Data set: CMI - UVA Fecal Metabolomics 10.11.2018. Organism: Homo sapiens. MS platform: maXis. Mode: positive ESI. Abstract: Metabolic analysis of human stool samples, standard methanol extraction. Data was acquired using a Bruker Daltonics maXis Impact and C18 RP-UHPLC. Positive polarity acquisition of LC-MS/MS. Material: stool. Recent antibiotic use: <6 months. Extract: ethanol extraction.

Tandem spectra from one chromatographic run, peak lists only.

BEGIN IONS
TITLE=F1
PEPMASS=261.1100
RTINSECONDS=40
200.130 100
246.136 81
228.124 37
261.112 32
218.141 27
98.096 21
182.118 16
86.097 15
87.030 11
131.057 10
128.109 8
98.973 8
144.064 8
114.056 7
126.054 7
148.057 6
77.038 5
89.941 5
130.084 5
83.051 5
88.043 5
96.045 5
END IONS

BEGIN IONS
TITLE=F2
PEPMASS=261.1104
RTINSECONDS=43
246.134 100
200.130 78
261.111 51
87.030 19
86.096 19
88.038 13
131.059 12
228.122 11
218.138 9
128.107 8
126.057 7
206.035 7
115.037 7
136.979 6
144.103 6
85.051 6
153.839 6
164.114 6
140.068 5
142.119 5
114.029 5
156.101 5
END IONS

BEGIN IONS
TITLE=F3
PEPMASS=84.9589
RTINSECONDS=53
84.960 100
END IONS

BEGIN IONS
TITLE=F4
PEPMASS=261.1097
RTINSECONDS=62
246.133 100
261.107 90
200.128 56
114.058 17
131.005 17
218.133 17
167.019 15
165.091 14
143.126 13
86.098 12
128.106 12
140.104 11
180.137 11
149.016 11
134.971 11
83.048 10
179.000 10
181.093 10
118.939 10
230.011 10
148.029 10
210.112 10
END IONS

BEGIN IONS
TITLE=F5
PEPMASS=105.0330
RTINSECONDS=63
105.033 100
77.039 19
90.018 12
78.039 8
95.049 3
END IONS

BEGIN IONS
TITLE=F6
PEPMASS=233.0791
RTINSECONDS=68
233.081 100
165.010 12
143.994 10
163.013 10
163.041 10
136.954 8
193.001 7
209.954 7
162.969 7
181.014 6
154.942 6
95.037 6
154.123 6
155.111 6
145.018 6
183.998 6
179.006 5
124.992 5
85.965 5
163.973 5
174.996 5
215.026 5
END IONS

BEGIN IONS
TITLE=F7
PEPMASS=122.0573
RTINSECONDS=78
122.058 100
105.033 14
105.069 14
END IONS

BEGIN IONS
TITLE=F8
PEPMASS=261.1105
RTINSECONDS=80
261.112 100
149.011 13
252.933 11
153.947 10
99.046 10
209.068 9
242.152 9
162.050 9
122.060 9
232.947 8
212.949 8
250.074 8
158.975 7
164.981 7
112.991 7
114.983 7
108.068 7
182.105 7
202.987 7
127.110 7
129.052 6
189.006 6
END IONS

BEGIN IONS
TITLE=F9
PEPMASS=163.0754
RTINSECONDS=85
105.032 100
84.958 63
163.073 53
125.986 14
77.036 11
131.002 8
149.047 7
129.054 7
140.066 6
157.988 6
84.013 6
145.955 6
135.092 5
147.081 5
127.075 5
99.062 5
111.091 5
119.963 5
104.967 5
116.947 4
144.962 4
85.960 4
END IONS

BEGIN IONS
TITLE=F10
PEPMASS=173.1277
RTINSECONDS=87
84.958 100
114.090 69
173.131 33
131.121 22
109.101 21
128.982 19
161.028 14
128.108 13
154.082 11
109.078 10
101.093 10
125.987 10
126.959 10
103.067 9
106.989 9
114.948 9
83.020 9
154.121 9
155.110 8
143.995 8
86.961 7
149.061 7
END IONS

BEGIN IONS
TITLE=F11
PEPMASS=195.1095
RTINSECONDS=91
195.110 100
185.027 35
126.093 34
187.970 22
84.050 21
135.052 21
148.985 21
147.063 19
148.999 19
138.053 18
177.092 17
77.037 16
152.958 16
180.057 15
99.077 15
115.001 15
153.954 15
165.990 14
136.077 13
140.044 13
150.092 13
79.053 12
END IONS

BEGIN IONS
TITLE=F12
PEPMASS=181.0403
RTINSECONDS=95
97.969 100
159.968 69
113.961 38
131.976 25
122.058 22
141.964 19
91.040 18
89.936 16
141.943 15
181.042 15
145.936 14
102.965 12
123.044 12
100.931 12
141.931 11
140.965 11
137.059 11
177.987 11
84.960 9
137.011 9
142.153 9
157.974 8
END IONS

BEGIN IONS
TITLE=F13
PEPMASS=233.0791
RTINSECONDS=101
233.080 100
84.958 28
144.957 14
77.036 10
168.138 9
157.081 8
138.966 8
181.968 7
185.024 7
98.972 7
120.979 6
163.025 6
102.056 6
119.002 6
147.029 6
147.047 5
84.945 5
102.976 5
125.971 5
167.920 5
193.002 5
86.024 5
END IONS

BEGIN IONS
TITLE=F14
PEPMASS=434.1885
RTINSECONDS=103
434.191 100
416.177 13
151.085 10
110.097 10
112.119 10
387.248 10
127.090 9
257.203 9
302.058 9
197.016 8
142.953 8
168.088 8
215.183 8
232.134 8
202.072 7
337.105 7
337.042 7
107.989 7
149.060 7
201.072 7
213.756 7
100.076 7
END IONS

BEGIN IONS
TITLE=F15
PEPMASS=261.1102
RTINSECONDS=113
261.112 100
128.986 19
84.961 13
174.054 13
86.097 12
118.943 11
210.985 11
146.974 11
112.029 11
149.010 11
131.006 10
149.060 10
151.010 10
109.101 9
125.098 9
171.019 9
243.078 9
177.008 9
102.944 9
171.049 9
117.939 8
119.000 8
END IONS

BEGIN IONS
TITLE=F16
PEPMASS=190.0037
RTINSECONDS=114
84.959 100
143.995 14
162.972 14
101.058 11
114.109 10
94.941 10
115.958 10
86.991 10
125.989 9
130.083 9
149.016 9
173.054 8
105.935 8
85.065 7
148.981 7
75.053 7
105.963 6
116.932 6
120.983 6
167.021 5
END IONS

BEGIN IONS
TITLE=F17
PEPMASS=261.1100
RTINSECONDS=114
261.111 100
223.057 14
164.982 13
166.974 13
149.134 11
207.033 11
207.961 11
113.060 10
197.018 10
100.989 9
192.958 9
209.036 9
111.075 9
151.110 9
203.024 9
226.051 9
115.037 8
167.139 8
176.983 8
205.032 8
252.131 8
142.982 7
END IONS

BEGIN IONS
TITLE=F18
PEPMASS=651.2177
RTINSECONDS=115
337.105 100
338.105 16
339.120 11
341.069 4
197.012 4
338.138 3
542.979 3
427.980 3
283.099 3
150.061 3
510.419 3
115.038 3
315.132 3
334.985 3
294.050 3
449.065 3
308.019 2
319.202 2
486.738 2
336.202 2
365.007 2
425.960 2
END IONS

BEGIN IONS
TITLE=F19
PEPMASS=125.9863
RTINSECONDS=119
84.959 100
102.970 21
110.006 8
85.030 8
94.033 7
109.031 7
78.995 6
113.030 6
106.939 6
81.030 6
84.913 6
96.994 5
82.064 5
88.953 4
99.001 4
85.962 4
120.970 4
118.968 2
END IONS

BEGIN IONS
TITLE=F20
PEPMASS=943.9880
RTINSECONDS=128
943.987 100
302.979 4
450.952 4
691.758 4
678.364 4
522.672 4
736.205 3
581.689 3
659.568 3
420.916 3
352.069 3
811.252 3
732.401 3
784.892 2
632.971 2
908.690 2
515.675 2
912.630 2
733.217 2
522.854 2
END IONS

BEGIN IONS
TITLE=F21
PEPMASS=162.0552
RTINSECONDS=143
162.057 100
144.043 24
84.959 22
116.047 16
105.033 9
115.056 8
77.036 7
79.053 5
85.961 4
142.968 4
145.069 3
127.076 3
146.063 3
145.050 2
END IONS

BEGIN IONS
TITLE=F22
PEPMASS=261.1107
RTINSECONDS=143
261.112 100
131.001 23
200.002 20
218.993 15
125.965 15
168.027 13
239.051 13
145.064 12
223.056 11
202.022 9
199.010 7
END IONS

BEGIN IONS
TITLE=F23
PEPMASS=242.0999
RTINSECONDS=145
242.102 100
159.973 13
197.025 11
96.053 10
169.094 10
212.997 10
141.959 9
104.080 9
97.988 9
143.088 9
124.988 8
208.060 7
137.092 7
148.080 6
238.036 6
181.011 5
227.032 5
224.080 4
210.803 4
232.918 4
153.185 3
207.069 3
END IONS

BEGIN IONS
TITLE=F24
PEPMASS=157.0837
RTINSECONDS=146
157.084 100
106.992 14
100.987 10
115.967 10
142.976 9
98.073 9
148.991 9
101.058 8
110.977 8
130.964 8
151.026 7
98.036 3
END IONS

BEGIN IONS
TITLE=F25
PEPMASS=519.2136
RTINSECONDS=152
188.071 100
205.097 47
146.060 43
189.075 16
144.080 15
118.064 8
206.101 8
159.089 7
143.068 6
337.108 5
209.131 4
147.065 3
119.071 3
156.067 3
115.053 2
229.083 2
132.083 2
105.034 2
170.062 2
413.176 2
151.039 2
193.967 2
END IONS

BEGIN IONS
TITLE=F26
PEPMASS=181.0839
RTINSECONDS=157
181.085 100
120.080 12
123.043 10
165.090 7
159.972 6
128.108 6
113.963 5
131.973 5
140.956 5
124.074 4
157.971 4
141.955 4
160.057 4
93.071 3
125.962 3
152.044 3
115.023 2
121.082 2
139.009 2
137.068 2
165.064 2
91.049 2
END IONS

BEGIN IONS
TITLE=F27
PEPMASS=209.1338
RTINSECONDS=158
149.059 100
105.033 58
193.137 23
98.098 17
80.048 17
149.114 13
167.023 13
84.078 11
152.086 11
163.090 11
115.115 10
194.122 9
143.077 9
207.155 8
152.061 8
157.043 8
120.073 8
136.072 8
192.139 8
116.116 7
151.018 7
174.136 7
END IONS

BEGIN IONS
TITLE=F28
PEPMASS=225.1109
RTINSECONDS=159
225.111 100
192.034 10
183.033 10
149.061 8
143.996 7
172.043 6
207.136 6
167.112 6
139.039 5
137.092 5
149.096 5
197.125 5
153.071 5
203.145 5
151.038 4
208.102 4
113.060 4
166.101 4
168.051 4
192.082 4
82.067 4
75.028 4
END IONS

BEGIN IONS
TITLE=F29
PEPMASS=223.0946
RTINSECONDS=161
223.095 100
177.101 6
117.069 5
202.223 4
84.079 4
109.064 4
197.174 4
151.115 3
207.070 3
130.065 3
168.043 3
107.074 3
170.127 3
192.135 3
109.030 3
115.963 3
150.054 2
200.134 2
114.093 2
148.072 2
172.133 2
174.009 2
END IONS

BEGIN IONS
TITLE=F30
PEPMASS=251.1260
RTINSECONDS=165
251.126 100
84.079 8
109.099 7
175.063 6
204.137 5
204.053 5
95.049 5
141.068 5
121.065 5
166.085 5
229.074 4
125.094 4
141.927 4
224.169 4
230.166 4
219.156 4
143.088 4
232.075 4
123.057 4
166.037 4
186.091 3
116.070 3
END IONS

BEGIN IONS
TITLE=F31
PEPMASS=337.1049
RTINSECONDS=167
337.105 100
120.083 10
335.190 9
86.095 8
148.109 7
84.081 7
290.172 6
159.093 6
199.067 6
144.081 5
209.134 5
293.188 5
105.032 4
222.093 4
335.274 4
124.085 4
205.098 4
128.064 4
146.058 4
254.183 4
165.129 4
320.159 4
END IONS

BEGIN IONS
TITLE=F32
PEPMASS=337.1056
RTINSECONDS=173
337.104 100
133.086 12
130.067 11
146.060 10
335.188 9
335.156 8
89.058 7
86.098 7
107.085 7
320.224 6
131.084 6
121.063 5
139.114 5
128.067 5
114.089 5
136.081 5
227.128 5
247.108 4
120.081 4
143.083 4
300.071 4
223.108 4
END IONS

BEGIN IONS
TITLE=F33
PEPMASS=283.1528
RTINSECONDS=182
283.150 100
95.085 14
182.093 11
135.082 11
281.167 10
127.111 10
192.100 10
158.096 10
164.060 9
269.144 9
281.222 9
213.077 9
159.065 9
219.155 8
227.063 8
105.070 8
220.175 8
281.141 8
113.962 8
121.072 7
141.093 7
99.045 7
END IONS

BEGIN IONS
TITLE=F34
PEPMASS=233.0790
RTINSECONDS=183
233.081 100
151.069 17
160.993 16
225.109 14
197.054 12
188.157 11
108.995 11
172.073 10
147.118 10
158.996 9
102.030 9
174.012 9
109.066 9
197.135 9
211.959 9
136.109 8
178.071 8
160.054 8
220.022 8
93.067 7
122.061 7
146.102 7
END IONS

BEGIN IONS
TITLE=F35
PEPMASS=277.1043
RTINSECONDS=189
277.105 100
159.091 13
261.196 10
132.081 10
188.070 8
123.068 7
137.096 7
260.207 7
220.172 6
81.068 6
131.085 5
146.057 5
149.052 5
170.061 5
128.993 5
201.041 5
176.070 5
232.173 5
164.115 5
144.084 5
149.068 5
163.074 5
END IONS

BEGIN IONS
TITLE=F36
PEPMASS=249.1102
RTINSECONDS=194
249.112 100
81.074 13
206.200 13
105.034 12
139.083 12
161.094 12
120.079 12
165.130 12
172.095 12
205.077 11
239.151 11
159.118 11
105.072 10
183.083 10
208.993 10
139.106 9
227.177 9
153.111 9
163.022 9
167.152 9
202.061 9
215.024 9
END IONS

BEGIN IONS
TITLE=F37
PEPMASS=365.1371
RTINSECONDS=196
365.140 100
363.187 13
124.076 10
267.153 9
95.085 8
363.215 8
165.092 7
167.053 7
183.100 6
123.038 6
144.080 6
204.113 6
243.096 6
291.174 6
179.000 5
251.045 5
185.055 5
127.063 5
117.056 5
189.149 5
331.117 5
215.161 5
END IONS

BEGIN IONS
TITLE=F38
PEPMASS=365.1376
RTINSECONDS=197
365.134 100
363.227 10
205.083 9
123.041 9
363.207 8
249.116 8
295.155 7
203.171 7
198.146 7
203.117 7
310.212 7
207.126 7
283.155 7
262.061 6
329.955 6
144.079 6
176.105 6
283.028 6
206.174 6
166.095 6
188.071 6
240.134 6
END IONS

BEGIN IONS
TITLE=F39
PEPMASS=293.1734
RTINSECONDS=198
293.174 100
274.181 25
277.226 16
275.212 15
277.146 11
249.202 9
228.182 8
130.067 7
149.089 7
95.080 7
123.010 7
96.057 7
139.083 7
202.114 7
176.140 7
134.107 7
291.131 7
131.083 6
240.080 6
97.064 6
83.050 6
176.079 6
END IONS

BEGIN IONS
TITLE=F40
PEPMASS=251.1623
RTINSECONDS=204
251.163 100
179.069 9
135.115 7
110.975 6
204.137 6
244.127 6
97.064 6
166.085 6
233.154 6
145.016 6
233.070 6
232.136 5
205.109 5
177.122 5
141.993 5
137.094 5
161.135 5
105.035 5
229.111 5
196.098 5
158.069 4
109.064 4
END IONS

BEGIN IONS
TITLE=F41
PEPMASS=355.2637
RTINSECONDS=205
355.266 100
107.085 14
133.101 14
213.165 13
157.100 11
105.070 11
337.255 10
181.127 9
241.195 9
95.084 9
147.116 9
121.103 9
119.084 9
193.122 8
130.069 8
145.102 8
319.245 7
261.188 7
229.158 7
77.038 7
81.071 7
144.093 7
END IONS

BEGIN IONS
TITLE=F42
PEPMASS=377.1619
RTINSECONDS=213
258.102 100
197.012 16
160.991 16
179.002 15
215.023 14
197.083 11
105.033 11
295.084 9
259.105 7
206.090 4
277.073 3
313.092 3
191.060 3
173.049 3
117.000 2
145.069 2
260.100 2
180.008 2
115.006 2
209.067 1
112.992 1
171.034 1
END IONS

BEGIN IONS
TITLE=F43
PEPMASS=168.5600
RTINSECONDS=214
105.035 100
166.060 26
99.042 16
131.001 14
112.992 12
107.086 10
151.015 9
127.954 9
147.983 7
111.044 7
133.018 7
98.056 7
155.056 7
148.986 6
132.010 6
84.961 5
95.048 5
152.064 4
END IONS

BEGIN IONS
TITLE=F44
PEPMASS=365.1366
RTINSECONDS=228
365.140 100
363.302 10
346.272 9
363.212 6
347.278 5
235.064 5
186.225 5
122.105 5
281.167 5
177.027 4
197.015 4
221.075 4
300.974 4
323.177 4
144.088 4
312.101 4
120.032 4
135.108 4
138.001 4
132.057 4
167.087 4
211.174 4
END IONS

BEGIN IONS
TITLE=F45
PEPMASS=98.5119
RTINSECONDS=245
87.006 100
85.023 68
88.518 41
79.515 40
87.524 15
END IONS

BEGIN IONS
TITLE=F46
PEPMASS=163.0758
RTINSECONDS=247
105.032 100
163.077 96
101.114 11
89.064 9
136.090 9
135.045 8
130.999 8
148.074 8
119.089 7
95.050 7
123.079 6
106.036 5
113.026 5
END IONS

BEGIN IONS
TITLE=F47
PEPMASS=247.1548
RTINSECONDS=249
89.021 100
145.089 26
124.085 23
86.097 18
109.063 16
154.092 16
131.032 15
174.089 14
192.036 14
194.109 14
193.001 13
194.081 13
106.035 12
237.066 12
101.985 11
156.135 11
220.100 11
88.040 11
117.072 11
181.990 11
211.176 11
150.065 10
END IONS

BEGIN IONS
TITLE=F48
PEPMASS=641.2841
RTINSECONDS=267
641.288 100
227.128 43
245.069 42
227.058 30
263.082 21
209.050 17
471.191 16
267.096 11
97.098 9
125.098 8
639.289 8
301.101 8
453.178 8
171.104 7
228.133 7
454.182 7
264.084 7
508.834 7
171.035 6
233.068 6
397.226 6
241.076 6
END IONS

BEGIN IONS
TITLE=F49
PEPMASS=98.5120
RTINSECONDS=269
96.009 100
87.004 98
86.887 24
END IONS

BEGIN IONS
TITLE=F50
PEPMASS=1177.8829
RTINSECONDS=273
357.279 100
358.282 22
785.591 17
375.288 15
786.592 9
339.266 5
359.284 4
215.178 4
393.303 4
161.133 3
163.147 3
749.575 3
376.292 3
247.168 3
275.199 3
767.583 3
787.595 2
175.149 2
221.155 2
135.117 2
147.117 2
189.167 2
END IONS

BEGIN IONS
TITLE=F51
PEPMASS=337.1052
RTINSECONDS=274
337.107 100
335.219 62
176.072 3
221.163 3
319.200 3
309.702 2
279.709 2
119.088 2
195.097 2
107.089 2
130.064 2
275.202 2
317.219 2
85.029 2
154.065 2
167.136 2
219.193 2
266.238 2
286.134 2
315.121 2
156.997 2
162.124 2
END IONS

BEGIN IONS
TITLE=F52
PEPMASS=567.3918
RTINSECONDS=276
180.102 100
303.171 73
277.229 54
442.310 30
218.193 18
181.105 10
278.245 10
124.075 9
304.172 9
120.078 8
443.309 7
178.086 6
121.089 5
162.125 5
565.306 4
84.079 4
211.121 4
162.093 4
335.189 4
337.110 4
207.150 4
299.168 4
END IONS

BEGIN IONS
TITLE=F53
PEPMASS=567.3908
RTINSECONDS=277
180.102 100
277.228 67
303.171 60
442.310 38
124.075 30
218.192 19
443.320 16
181.106 14
304.171 14
120.081 12
564.368 12
337.107 11
312.204 8
232.096 8
180.061 8
221.162 8
435.789 6
278.079 6
81.057 5
293.206 5
195.032 5
415.068 5
END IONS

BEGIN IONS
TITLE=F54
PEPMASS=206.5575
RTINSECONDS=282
105.034 100
197.013 18
179.007 14
160.994 13
106.036 11
117.005 9
195.050 5
143.085 5
77.041 5
164.113 5
134.995 4
95.046 4
95.084 4
96.056 3
149.002 3
84.957 3
110.948 3
150.127 3
147.985 3
161.994 3
86.058 3
145.104 3
END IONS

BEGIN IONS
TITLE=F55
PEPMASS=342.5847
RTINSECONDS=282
105.033 100
149.059 58
283.027 29
265.017 13
77.037 11
163.077 9
239.001 9
150.063 8
106.036 7
212.984 6
284.032 5
285.026 4
150.984 4
132.975 4
267.013 3
269.017 3
286.027 2
182.975 2
95.051 2
128.963 2
317.012 2
176.997 2
END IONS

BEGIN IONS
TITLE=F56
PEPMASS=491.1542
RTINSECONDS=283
334.097 100
105.033 18
149.060 16
335.100 10
160.992 6
179.002 5
197.013 5
215.023 3
475.110 3
150.064 2
106.037 2
336.095 2
267.055 1
77.038 1
273.081 1
371.083 1
END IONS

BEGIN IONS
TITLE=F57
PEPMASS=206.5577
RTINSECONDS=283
105.033 100
77.038 18
197.013 17
160.991 12
178.999 8
132.973 7
81.031 5
106.036 5
93.074 5
95.053 5
86.963 3
91.057 3
147.987 3
195.045 3
204.053 3
109.062 3
149.057 3
164.967 2
194.973 2
189.022 2
117.070 2
141.025 2
END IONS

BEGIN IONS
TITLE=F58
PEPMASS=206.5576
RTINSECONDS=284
105.033 100
106.037 8
179.000 8
197.013 7
195.045 6
147.985 6
204.057 4
160.989 3
163.046 3
165.004 2
149.007 2
127.916 2
181.971 2
97.064 2
150.125 2
142.998 2
109.100 2
161.138 2
177.006 2
127.112 2
143.999 2
146.945 2
END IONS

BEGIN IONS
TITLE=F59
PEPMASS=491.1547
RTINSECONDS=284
334.097 100
105.033 32
149.059 21
179.001 10
160.991 9
335.102 6
197.012 5
215.025 5
267.059 4
475.110 3
334.054 3
95.048 3
106.036 3
117.001 3
233.036 3
337.099 2
327.065 2
85.029 2
223.027 2
248.167 2
249.053 1
378.136 1
END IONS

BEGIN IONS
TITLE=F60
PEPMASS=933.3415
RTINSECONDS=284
619.226 100
469.045 44
620.228 37
160.991 36
179.003 26
197.013 21
371.086 16
451.041 14
249.045 13
470.054 13
149.060 12
637.234 11
389.089 10
267.055 9
452.038 9
621.231 8
215.023 8
372.087 7
337.110 6
285.063 6
187.005 6
373.232 5
END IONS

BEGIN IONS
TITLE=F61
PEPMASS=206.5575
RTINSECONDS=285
105.033 100
77.039 18
179.001 15
197.013 12
106.036 9
160.994 8
78.044 7
139.117 7
200.986 6
164.984 6
149.066 5
162.991 5
122.958 5
94.062 5
97.092 4
143.082 4
135.114 4
156.060 4
165.986 4
199.018 4
95.050 3
97.065 3
END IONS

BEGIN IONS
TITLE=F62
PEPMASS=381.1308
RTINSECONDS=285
381.132 100
365.314 11
149.060 9
239.182 8
223.050 7
379.150 7
248.142 6
84.083 6
81.071 6
211.068 6
142.080 5
187.012 5
298.687 5
229.193 5
111.079 5
180.067 4
341.136 4
85.030 4
195.096 4
147.119 4
215.185 4
225.163 4
END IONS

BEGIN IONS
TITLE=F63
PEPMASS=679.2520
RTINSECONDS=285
365.137 100
337.103 63
366.141 20
619.231 11
197.010 9
338.109 8
160.992 6
620.227 6
105.032 5
119.087 5
215.023 4
238.999 4
676.492 4
149.057 4
95.085 4
268.172 3
277.071 3
469.067 3
639.184 3
229.161 3
239.161 3
367.137 3
END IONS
